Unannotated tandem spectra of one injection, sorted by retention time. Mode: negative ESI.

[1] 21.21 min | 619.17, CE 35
503.23;100% | 341.05;26% | 425.06;16% | 443.03;15% | 383.16;11% | 573.13;10% | 528.40;4% | 179.00;4% | 281.11;4% | 427.01;3% | 584.04;3% | 493.47;3% | 424.45;2% | 323.14;1% | 221.06;1% | 529.52;1% | 300.47;1% | 335.52;1% | 334.91;1%.

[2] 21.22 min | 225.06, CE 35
178.95;100% | 207.13;3% | 188.93;2% | 160.89;2%.

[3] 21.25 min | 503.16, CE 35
323.27;100% | 161.00;60% | 178.95;53% | 467.09;30% | 479.98;24% | 485.43;20% | 341.04;19% | 457.20;15% | 377.27;14% | 441.62;13% | 443.21;11% | 311.20;11% | 419.06;10% | 413.06;10% | 221.18;10% | 386.95;10% | 250.74;9% | 165.20;8% | 388.90;8% | 249.17;7% | 143.10;6% | 280.85;5%.

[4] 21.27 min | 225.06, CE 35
179.02;100% | 109.78;2% | 181.05;2% | 206.88;2% | 205.00;1% | 114.80;1%.

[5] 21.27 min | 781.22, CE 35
665.29;100% | 545.36;19% | 587.20;19% | 281.02;11% | 735.18;10% | 438.86;8% | 744.77;7% | 425.22;6% | 601.20;4% | 442.46;3% | 600.32;3% | 588.98;3% | 484.93;2% | 605.15;2% | 761.80;2% | 443.12;1%.

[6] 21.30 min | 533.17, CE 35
341.18;100% | 190.96;77% | 179.03;65% | 161.04;57% | 280.64;20% | 250.63;9% | 473.33;9% | 323.27;8% | 221.11;7% | 262.73;6% | 457.47;4% | 499.92;4% | 406.57;4% | 316.92;4% | 497.29;4% | 515.57;3% | 217.04;3% | 262.08;2% | 363.03;2% | 232.88;2% | 448.93;2% | 197.16;1%.

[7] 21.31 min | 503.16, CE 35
323.14;100% | 178.91;76% | 341.16;60% | 443.19;28% | 387.06;20% | 249.25;15% | 160.87;14% | 280.75;13% | 476.02;12% | 221.03;10% | 407.20;9% | 159.68;9% | 467.16;8% | 358.26;8% | 385.26;8% | 348.99;7% | 251.19;6% | 233.15;6% | 484.75;6% | 351.15;6% | 155.18;4% | 413.07;3%.

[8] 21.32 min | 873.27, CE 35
788.86;100% | 680.54;53% | 735.54;43% | 843.69;41% | 757.44;24%.

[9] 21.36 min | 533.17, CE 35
191.05;100% | 281.00;59% | 161.02;51% | 340.95;42% | 179.13;39% | 487.12;17% | 417.23;11% | 379.31;11% | 262.59;11% | 221.02;10% | 263.23;8% | 514.81;6% | 317.34;6% | 442.20;3% | 323.25;2% | 496.92;2% | 489.20;2% | 473.39;2% | 365.30;2% | 513.90;1% | 190.02;1%.

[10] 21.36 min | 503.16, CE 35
221.06;100% | 160.96;95% | 323.06;90% | 341.06;89% | 457.12;82% | 467.20;48% | 179.01;46% | 429.35;32% | 449.18;32% | 402.27;28% | 383.44;27% | 443.19;27% | 459.44;24% | 188.93;23% | 405.31;21% | 403.53;16% | 143.13;15% | 393.11;15% | 365.09;14% | 158.76;14% | 280.73;14% | 458.01;14%.

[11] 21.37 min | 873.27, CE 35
757.72;100% | 805.97;68% | 854.12;66% | 799.61;48% | 842.66;39% | 519.03;34% | 837.09;27%.

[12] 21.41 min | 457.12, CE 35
161.02;100% | 341.02;74% | 178.99;40% | 281.02;36% | 411.07;16% | 143.03;15% | 262.59;14% | 263.29;9% | 414.25;7% | 421.20;6% | 366.38;5% | 440.18;5% | 420.20;4% | 220.93;3% | 270.35;3% | 438.04;3% | 396.36;3% | 412.93;3% | 365.36;2% | 361.06;2% | 180.90;2% | 352.88;1%.

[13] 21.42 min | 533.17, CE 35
341.04;100% | 191.04;62% | 161.06;57% | 280.90;34% | 178.73;24% | 479.35;21% | 417.19;16% | 221.03;11% | 445.26;8% | 427.11;8% | 281.57;7% | 385.83;7% | 413.07;6% | 473.10;6% | 304.29;5% | 374.18;5% | 487.19;5% | 391.87;4% | 262.85;3% | 245.22;2% | 514.07;2% | 322.65;2%.

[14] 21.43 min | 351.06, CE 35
110.93;100% | 239.16;20% | 306.81;3% | 289.22;2% | 304.88;2% | 333.06;2%.

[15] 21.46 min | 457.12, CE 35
161.04;100% | 341.07;59% | 179.05;35% | 280.83;29% | 411.21;18% | 221.16;13% | 262.83;10% | 322.88;7% | 419.07;6% | 412.78;6% | 142.85;6% | 277.24;5% | 365.23;4% | 427.14;3% | 408.89;3% | 131.18;3% | 343.20;2% | 366.73;2% | 308.98;2% | 368.48;2% | 397.18;2% | 252.88;1%.

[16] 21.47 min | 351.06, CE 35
110.87;100% | 239.05;19% | 271.05;2% | 282.96;2% | 323.19;2% | 262.95;2% | 277.21;2% | 305.07;1% | 278.94;1% | 170.83;1% | 152.99;1% | 322.54;1% | 307.82;1%.

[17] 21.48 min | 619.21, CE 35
573.23;100% | 503.33;66% | 424.95;22% | 502.69;20% | 340.95;17% | 442.82;8% | 383.24;6% | 280.93;5% | 551.02;5% | 589.49;5% | 587.10;4% | 323.40;3% | 263.18;3% | 582.05;2% | 531.33;2% | 504.73;2% | 350.96;2% | 473.42;2% | 179.14;1% | 275.94;1% | 583.08;1% | 499.16;1%.

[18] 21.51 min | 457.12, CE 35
178.98;100% | 410.89;36% | 160.87;28% | 341.09;22% | 220.90;19% | 295.24;11% | 263.16;9%.

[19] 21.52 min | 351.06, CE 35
110.94;100% | 239.07;21% | 305.07;4% | 179.18;2% | 306.91;1% | 333.04;1% | 231.09;1% | 321.00;1% | 260.13;1% | 283.32;1% | 251.04;1%.

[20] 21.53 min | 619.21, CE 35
573.21;100% | 503.17;57% | 442.79;13% | 341.24;10% | 424.99;10% | 221.20;5% | 383.26;5% | 581.31;4% | 545.00;4% | 600.37;4% | 588.32;4% | 531.09;3% | 554.93;3% | 277.18;3% | 551.18;3% | 583.19;2% | 281.12;2% | 493.40;2% | 457.31;1% | 410.90;1% | 430.93;1%.

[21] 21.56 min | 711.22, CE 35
665.08;100% | 503.11;8% | 516.71;4% | 594.22;3% | 642.96;3% | 586.74;2% | 322.98;2% | 425.27;2% | 339.78;2% | 590.44;2%.

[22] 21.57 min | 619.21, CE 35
573.15;100% | 503.31;71% | 443.07;15% | 341.00;11% | 557.36;10% | 425.06;10% | 456.42;5% | 600.50;5% | 383.09;4% | 280.89;3% | 541.54;3% | 583.18;3% | 365.25;2% | 527.19;2% | 528.48;2% | 453.30;2% | 555.32;2% | 473.73;2% | 381.96;1% | 529.30;1% | 558.71;1%.

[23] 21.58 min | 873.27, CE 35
757.16;100% | 813.30;71% | 759.18;56% | 717.40;56% | 467.96;50% | 281.05;37% | 755.57;35% | 837.31;21%.

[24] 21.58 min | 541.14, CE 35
503.25;100% | 161.05;21% | 505.25;21% | 424.93;12% | 504.39;11% | 341.13;11% | 179.09;7% | 495.10;7% | 383.07;5% | 481.03;4% | 476.91;4% | 443.06;3% | 280.95;3% | 379.37;3% | 412.78;3% | 384.25;2% | 340.39;2% | 323.06;2% | 421.08;2% | 324.38;2% | 483.28;2% | 314.62;2%.

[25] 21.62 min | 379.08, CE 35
161.01;100% | 341.16;65% | 179.02;51% | 280.92;41% | 263.07;11% | 343.16;8% | 162.06;7% | 287.07;6% | 310.15;5% | 342.02;4% | 333.26;4% | 119.01;4% | 149.03;4% | 143.03;3% | 221.18;3% | 267.06;3% | 250.71;3% | 292.95;3% | 229.23;3% | 282.08;3% | 335.31;3% | 345.35;3%.

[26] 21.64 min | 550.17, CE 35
504.19;100% | 503.46;26% | 340.99;6% | 443.90;4% | 342.05;3% | 458.37;3% | 518.47;2% | 283.00;2% | 161.01;1% | 405.00;1% | 291.93;1% | 305.80;1%.

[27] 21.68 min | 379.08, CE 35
161.02;100% | 341.14;56% | 178.95;32% | 281.02;21% | 343.25;12% | 280.31;9% | 266.16;7% | 259.05;6% | 342.19;5% | 221.27;5% | 180.04;5% | 262.60;4% | 287.15;4% | 289.21;3% | 130.96;3% | 143.07;3% | 282.98;3% | 281.80;2% | 162.04;2% | 162.88;2% | 347.17;2% | 263.30;2%.

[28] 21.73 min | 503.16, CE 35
341.07;100% | 178.96;92% | 467.22;76% | 160.97;71% | 457.25;48% | 323.25;35% | 393.10;32% | 220.90;29% | 447.18;26% | 443.22;24% | 304.84;22% | 250.79;21% | 425.35;14% | 281.03;13% | 383.35;11% | 215.30;9% | 410.99;8% | 219.22;7% | 224.39;7% | 321.26;5% | 449.41;4% | 302.91;4%.

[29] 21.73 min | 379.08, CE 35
160.95;100% | 341.20;52% | 178.97;42% | 262.78;18% | 280.76;15% | 221.10;8% | 266.16;8% | 334.67;7% | 113.00;6% | 289.09;6% | 161.79;5% | 332.91;5% | 287.09;5% | 343.30;5% | 217.01;4% | 342.19;4% | 142.90;4% | 179.91;4% | 323.96;3% | 119.16;3% | 155.05;3% | 361.15;3%.

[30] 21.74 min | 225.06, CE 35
178.99;100% | 205.01;3% | 181.02;1% | 142.96;1%.

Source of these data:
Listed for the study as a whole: food metagenome, blank sample
MS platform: LTQ-FT (Thermo Fisher Scientific)
Sample: organism: food metagenome; food: Bread
Project: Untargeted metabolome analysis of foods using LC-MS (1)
